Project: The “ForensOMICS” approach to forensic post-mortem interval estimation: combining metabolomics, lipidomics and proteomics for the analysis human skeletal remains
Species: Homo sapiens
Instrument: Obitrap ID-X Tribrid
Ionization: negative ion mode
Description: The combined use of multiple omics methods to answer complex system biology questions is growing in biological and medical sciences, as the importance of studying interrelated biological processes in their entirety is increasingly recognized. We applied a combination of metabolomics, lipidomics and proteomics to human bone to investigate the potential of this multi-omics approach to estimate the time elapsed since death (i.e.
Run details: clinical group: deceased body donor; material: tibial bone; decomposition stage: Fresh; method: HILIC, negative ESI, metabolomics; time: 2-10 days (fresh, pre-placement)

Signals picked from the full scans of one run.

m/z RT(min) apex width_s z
861.642 6.95 3.6e5 10 1
761.578 6.97 3.6e6 6 1
829.568 6.97 5.2e5 6 1
707.544 6.98 6.5e5 6 1
781.614 7.00 2.6e5 7 1
793.616 7.01 1.4e6 15 1
949.693 7.03 6.4e5 12 1
779.601 7.04 8.2e5 6 1
777.586 7.04 2.5e5 6 1
807.630 7.05 1.6e6 7 1
837.641 7.06 5.2e5 7 1
785.590 7.06 2.4e5 10 1
667.513 7.07 2.6e5 6 -
544.311 7.10 2.5e5 8 -
508.347 7.10 2.3e5 30 1
805.617 7.11 2.5e6 6 1
975.708 7.11 6.4e5 11 -
863.657 7.11 5.1e5 6 1
834.650 7.11 4.4e5 6 -
873.604 7.11 3.0e5 6 1
788.541 7.13 5.1e5 10 1
693.528 7.14 1.2e6 5 1
833.646 7.14 9.5e5 6 -
707.544 7.14 6.9e5 6 1
976.712 7.14 4.0e5 9 -
935.677 7.14 3.6e5 8 1
455.248 7.14 2.9e5 6 1
867.651 7.14 2.5e5 6 1
819.632 7.15 3.1e6 6 1
831.632 7.15 1.6e6 5 1
367.242 7.15 1.3e6 6 1
394.261 7.15 7.0e5 7 1
691.534 7.15 4.5e5 6 1
416.282 7.15 3.9e5 7 1
981.712 7.15 3.4e5 7 1
979.698 7.15 3.2e5 6 1
953.679 7.15 2.5e5 6 1
955.692 7.15 2.4e5 6 1
962.696 7.15 2.4e5 20 -
999.723 7.15 2.3e5 7 1
887.618 7.16 3.9e5 6 1
893.667 7.20 2.5e5 15 -
733.559 7.21 9.6e5 6 1
845.647 7.23 1.3e6 6 1
721.559 7.23 9.5e5 6 1
961.693 7.23 4.0e5 21 -
568.492 7.26 2.4e6 5 1
558.463 7.26 7.6e5 6 1
489.393 7.26 4.4e5 8 1
585.482 7.26 4.2e5 6 1
682.469 7.26 4.1e5 6 1
693.528 7.28 1.0e6 6 -
807.631 7.30 1.3e6 6 1
598.503 7.30 1.0e6 5 1
607.455 7.30 6.1e5 5 1
588.474 7.30 4.0e5 5 1
779.600 7.31 3.4e5 6 1
695.542 7.32 4.1e5 6 1
763.595 7.32 3.2e5 5 1
833.647 7.35 8.7e5 5 1
719.544 7.35 5.3e5 5 1
681.528 7.36 3.3e5 5 1
709.559 7.37 1.5e6 6 1
759.575 7.37 2.5e5 6 1
755.564 7.38 2.9e5 6 1
914.531 7.40 2.8e5 6 1
778.557 7.41 8.4e6 6 1
721.559 7.41 1.7e6 6 1
846.544 7.41 9.9e5 6 1
887.619 7.41 2.3e5 7 1
819.632 7.42 2.2e6 9 1
767.565 7.42 2.8e5 7 1
775.594 7.45 1.1e7 6 1
735.575 7.45 5.8e6 6 1
747.575 7.45 2.1e6 6 1
845.647 7.45 1.6e6 9 1
781.579 7.45 9.7e5 6 1
803.562 7.45 4.0e5 6 -
911.568 7.45 3.3e5 6 1
765.568 7.45 2.5e5 6 1
793.580 7.45 2.5e5 6 1
843.580 7.46 1.3e6 6 1
804.573 7.47 1.1e7 6 1
872.559 7.47 1.3e6 7 1
794.543 7.47 2.6e5 6 1
940.546 7.48 3.4e5 6 1
854.587 7.49 7.8e5 6 1
781.543 7.49 3.2e5 5 1
681.528 7.50 5.1e5 6 1
519.403 7.51 3.4e5 5 1
933.699 7.51 2.8e5 17 1
473.398 7.51 2.2e5 5 1
709.558 7.55 2.5e6 6 1
801.610 7.55 1.0e6 6 1
827.625 7.55 6.4e5 6 1
755.564 7.55 4.0e5 5 1
951.695 7.55 2.2e5 7 -
777.545 7.56 2.2e5 5 -
959.714 7.56 2.2e5 19 1
707.544 7.57 5.4e6 5 1
753.548 7.57 4.5e5 5 1
775.531 7.57 4.1e5 6 1
993.755 7.58 2.3e5 19 1
803.562 7.60 8.7e5 6 -
735.575 7.61 1.1e7 5 1
781.580 7.61 1.6e6 6 1
773.590 7.61 5.6e5 6 1
871.549 7.61 2.8e5 5 -
733.560 7.62 3.0e6 6 1
853.640 7.62 5.2e5 8 1
801.546 7.63 2.4e5 6 1
830.587 7.65 3.3e6 5 1
898.573 7.65 4.6e5 6 1
897.564 7.65 2.6e5 7 -
761.591 7.66 1.3e7 6 1
807.596 7.66 1.5e6 6 1
829.578 7.66 1.1e6 6 -
797.568 7.66 2.2e5 6 1
819.632 7.67 8.8e5 5 1
837.606 7.68 3.2e5 6 1
938.697 7.72 3.8e5 31 -
833.648 7.72 3.3e5 6 1
582.507 7.73 5.2e7 6 1
572.479 7.73 8.3e6 6 1
696.485 7.73 3.2e6 7 1
599.498 7.73 3.2e6 7 1
650.495 7.73 2.0e6 6 1
1109.988 7.73 7.9e5 4 1
845.647 7.73 7.5e5 7 1
1120.017 7.73 6.9e5 3 1
536.502 7.73 4.2e5 6 1
869.668 7.73 3.3e5 8 1
621.518 7.74 7.9e5 7 1
676.516 7.74 2.7e5 6 1
845.597 7.77 2.8e5 6 1
777.609 7.78 1.9e6 6 1
889.673 7.79 2.3e5 5 1
935.714 7.80 2.9e5 11 1
787.606 7.81 3.6e6 6 1
833.611 7.81 3.9e5 5 1
911.677 7.81 2.8e5 36 -
855.593 7.82 3.5e5 7 1
873.667 7.82 2.3e5 7 1
608.523 7.83 1.5e6 6 1
721.559 7.83 1.0e6 6 1
598.494 7.83 4.4e5 6 -
625.513 7.84 2.3e5 5 1
762.561 7.85 2.3e5 4 -
709.559 7.86 5.7e5 5 1
963.709 7.87 1.3e6 25 1
747.575 7.88 6.3e5 6 1
749.590 7.89 8.0e5 6 1
837.606 7.89 7.0e5 5 1
937.694 7.89 5.6e5 32 -
790.614 7.89 2.2e5 8 -
735.575 7.91 3.3e6 6 1
781.580 7.91 4.7e5 6 1
863.621 7.92 4.1e5 16 1
803.562 7.92 3.8e5 5 1
833.648 7.93 2.7e5 6 1
841.640 7.96 3.4e5 6 1
764.577 7.97 9.5e5 6 1
895.683 7.97 8.4e5 11 1
790.594 8.00 9.3e5 6 1
921.699 8.01 1.3e6 18 1
847.663 8.01 3.5e5 6 1
596.523 8.01 2.8e5 5 1
893.668 8.01 2.5e5 26 1
698.501 8.02 4.7e5 5 -
607.455 8.02 2.4e5 5 1
601.513 8.03 3.6e5 5 1
652.511 8.03 2.2e5 5 -
584.523 8.04 3.5e6 5 1
574.495 8.04 8.7e5 5 1
889.637 8.05 3.0e5 6 1
581.524 8.06 2.0e6 5 1
736.579 8.06 1.0e6 6 -
989.725 8.06 9.5e5 18 1
723.575 8.06 6.6e5 5 1
781.580 8.06 3.6e5 5 1
699.503 8.06 2.5e5 5 -
695.501 8.06 2.3e5 5 1
763.605 8.07 4.0e5 6 1
571.495 8.07 2.8e5 5 1
750.541 8.07 2.3e5 5 1
809.575 8.08 3.2e5 5 1
591.460 8.08 2.3e5 5 1
761.591 8.10 1.2e6 6 1
749.591 8.12 4.2e6 5 1
974.734 8.12 5.6e5 20 -
817.578 8.12 4.5e5 4 1
920.688 8.12 3.6e5 15 -
940.713 8.13 6.5e5 12 -
919.684 8.15 5.6e5 16 -
596.523 8.17 2.0e6 5 1
586.495 8.17 5.2e5 5 1
613.513 8.17 2.5e5 5 1
811.588 8.17 2.5e5 7 1
710.500 8.17 2.3e5 5 1
973.730 8.18 8.7e5 21 -
837.606 8.20 1.2e6 5 1
763.573 8.20 4.3e5 16 -
491.357 8.21 6.8e6 290 1
723.575 8.21 5.6e5 5 1
641.373 8.21 3.9e5 76 -
801.622 8.21 3.5e5 6 1
584.523 8.21 2.9e5 5 1
806.588 8.23 1.8e6 5 1
874.574 8.24 2.4e5 5 1
847.663 8.24 2.2e5 9 1
805.578 8.25 3.9e5 5 -
737.591 8.26 4.8e6 5 1
749.591 8.26 4.2e6 5 1
783.596 8.26 1.1e6 5 1
795.596 8.26 8.0e5 6 1
809.575 8.26 7.9e5 4 1
817.578 8.26 3.6e5 5 1
917.668 8.28 4.7e5 6 1
803.625 8.30 5.0e6 6 1
832.602 8.30 3.6e6 6 1
775.606 8.30 3.5e6 6 1
831.593 8.30 2.0e6 6 -
871.612 8.30 5.9e5 5 1
799.583 8.30 5.5e5 5 1
900.588 8.30 5.1e5 6 1
821.611 8.30 5.0e5 7 1
899.580 8.30 4.3e5 6 -
843.593 8.30 2.8e5 6 -
835.590 8.30 2.6e5 3 1
763.606 8.31 2.9e7 5 1
809.611 8.31 5.0e6 5 1
735.575 8.31 7.8e5 6 1
473.398 8.31 6.6e5 6 1
943.683 8.31 4.6e5 18 1
893.563 8.31 2.9e5 6 1
1096.883 8.31 2.3e5 6 -
855.656 8.34 8.8e6 6 1
923.643 8.35 1.0e6 6 1
837.634 8.35 4.1e5 5 1
845.628 8.36 2.4e5 6 1
965.725 8.37 2.0e6 36 1
991.741 8.38 1.7e6 16 1
839.620 8.38 3.5e5 6 1
829.641 8.39 4.2e6 5 1
897.627 8.39 5.6e5 5 1
917.705 8.40 7.3e5 5 1
815.637 8.40 5.2e5 16 1
805.577 8.40 2.7e5 5 -
737.591 8.40 3.4e6 5 1
783.596 8.40 7.0e5 5 1
493.358 8.40 6.1e5 246 -
837.605 8.40 4.1e5 5 1
865.637 8.42 1.4e6 5 1
763.606 8.43 2.4e7 6 1
831.594 8.43 2.0e6 5 -
766.616 8.43 6.9e5 5 -
799.583 8.43 4.5e5 5 1
899.580 8.43 3.9e5 6 -
1095.879 8.43 3.4e5 6 -
893.563 8.43 3.0e5 6 1
744.552 8.43 2.7e5 5 1
811.618 8.44 6.5e5 5 1
789.622 8.47 2.0e7 6 1
835.626 8.47 2.9e6 6 1
857.609 8.47 1.5e6 6 1
891.653 8.47 5.5e5 6 -
825.600 8.47 3.5e5 6 1
925.596 8.47 3.4e5 6 1
1121.894 8.48 2.9e5 5 1
955.702 8.48 2.2e5 24 -
851.621 8.50 3.6e5 6 1
743.580 8.53 9.4e5 13 -
933.736 8.53 4.9e5 20 1
594.544 8.53 3.7e5 5 1
939.708 8.54 1.4e6 20 1
917.705 8.54 5.1e5 5 1
731.438 8.54 4.1e5 84 -
982.721 8.54 2.9e5 31 -
911.677 8.54 2.3e5 23 1
724.516 8.56 4.6e5 5 1
610.539 8.57 8.7e6 5 1
600.510 8.57 1.4e6 5 1
627.529 8.57 6.1e5 5 1
839.622 8.57 3.2e5 7 1
935.677 8.57 2.7e5 17 -
981.718 8.58 4.1e5 31 -
959.751 8.58 3.5e5 19 1
678.526 8.58 3.1e5 5 1
943.721 8.58 2.9e5 7 1
865.637 8.59 1.8e6 6 1
897.699 8.62 8.6e5 7 1
961.693 8.62 4.4e5 22 1
857.671 8.62 4.1e5 6 1
875.682 8.62 3.3e5 6 1
911.643 8.62 2.3e5 4 1
843.656 8.62 2.0e6 5 1
891.653 8.62 1.2e6 6 1
913.690 8.62 3.4e5 19 1
941.713 8.62 3.3e5 23 -
744.584 8.64 5.0e5 12 1
1007.735 8.64 2.3e5 36 1
923.715 8.65 4.5e6 7 1
636.555 8.65 9.8e5 5 1
662.570 8.65 3.8e5 5 1
967.739 8.66 2.1e6 14 1
937.693 8.66 8.0e5 22 1
803.637 8.66 4.2e5 6 1
1017.718 8.66 4.3e5 15 1
895.683 8.66 2.9e5 20 -
751.606 8.66 2.8e5 6 1
949.730 8.67 6.0e6 16 1
947.714 8.67 2.2e6 22 1
817.641 8.67 1.4e6 5 1
921.700 8.67 1.2e6 20 1
963.708 8.67 1.1e6 23 -
777.622 8.67 6.9e5 10 1
964.712 8.70 6.9e5 23 -
688.586 8.70 3.4e5 8 1
792.609 8.73 3.2e5 5 1
969.746 8.74 4.0e5 13 1
987.709 8.74 3.3e5 22 1
919.685 8.75 5.2e5 16 1
975.745 8.79 2.0e6 18 1
837.607 8.79 2.7e5 6 1
945.699 8.80 1.9e6 8 1
990.727 8.80 3.8e5 16 -
708.612 8.80 2.6e5 5 1
935.751 8.81 3.1e5 8 1
791.637 8.82 7.2e5 5 1
612.554 8.84 8.2e5 5 1
973.729 8.84 1.1e6 29 1
817.652 8.84 7.9e5 5 1
751.606 8.84 2.4e5 5 1
961.766 8.85 3.7e5 6 1
609.555 8.86 2.5e6 5 1
599.526 8.86 3.2e5 5 1
1016.720 8.87 1.1e6 5 1
378.916 8.87 3.2e5 28 -
777.621 8.88 5.4e5 6 1
903.688 8.90 2.5e5 17 -
990.709 8.91 6.9e5 5 1
624.554 8.95 3.1e5 5 1
857.671 8.97 2.5e7 6 1
925.658 8.97 3.2e6 5 1
971.714 8.97 1.0e6 18 1
993.645 8.97 6.8e5 5 1
847.643 8.97 6.4e5 5 1
987.628 8.97 4.6e5 5 1
797.647 8.97 4.3e5 5 1
773.485 8.97 3.9e5 63 -
937.732 8.97 3.1e5 14 1
915.629 8.97 2.5e5 5 1
730.436 8.98 6.7e5 85 -
676.585 8.98 2.7e5 4 1
929.704 8.98 2.6e5 21 1
765.622 9.01 1.7e6 6 1
811.627 9.01 4.2e5 5 1
823.627 9.02 3.6e5 7 1
961.613 9.02 2.5e5 6 1
743.580 9.02 2.3e5 7 -
831.656 9.03 1.5e7 5 1
899.643 9.03 1.9e6 5 1
771.630 9.03 3.6e5 5 1
967.630 9.03 3.5e5 6 1
821.627 9.03 3.3e5 5 1
883.686 9.03 2.4e5 6 1
791.638 9.05 3.8e6 5 1
837.642 9.05 7.9e5 5 1
817.653 9.05 4.7e5 11 1
859.625 9.05 2.8e5 5 1
867.652 9.05 2.3e5 5 -
683.420 9.06 5.0e5 87 -
893.668 9.06 2.3e5 6 1
926.734 9.07 1.1e6 7 1
925.731 9.10 1.9e6 7 -
951.746 9.12 1.4e7 6 1
923.715 9.12 1.0e6 16 1
1019.733 9.12 8.8e5 7 1
772.483 9.12 6.8e5 61 -
939.707 9.12 5.7e5 17 1
683.525 9.12 2.6e5 5 1
1009.751 9.12 2.2e5 24 1
967.739 9.13 3.3e6 19 1
965.725 9.13 2.1e6 17 -
941.720 9.13 9.5e5 14 1
684.423 9.13 3.0e5 91 -
977.761 9.14 8.0e6 14 1
993.755 9.14 2.1e6 17 1
1035.726 9.14 2.6e5 18 -
655.505 9.15 3.3e5 5 1
949.730 9.16 4.0e6 16 1
665.533 9.16 4.6e5 5 1
709.540 9.16 2.3e5 7 1
859.625 9.17 2.5e5 4 1
975.745 9.19 2.7e6 18 1
854.669 9.19 7.8e5 4 1
871.687 9.19 4.1e5 5 1
989.724 9.20 5.9e5 46 -
983.733 9.20 4.2e5 16 1
859.686 9.21 1.1e6 5 1
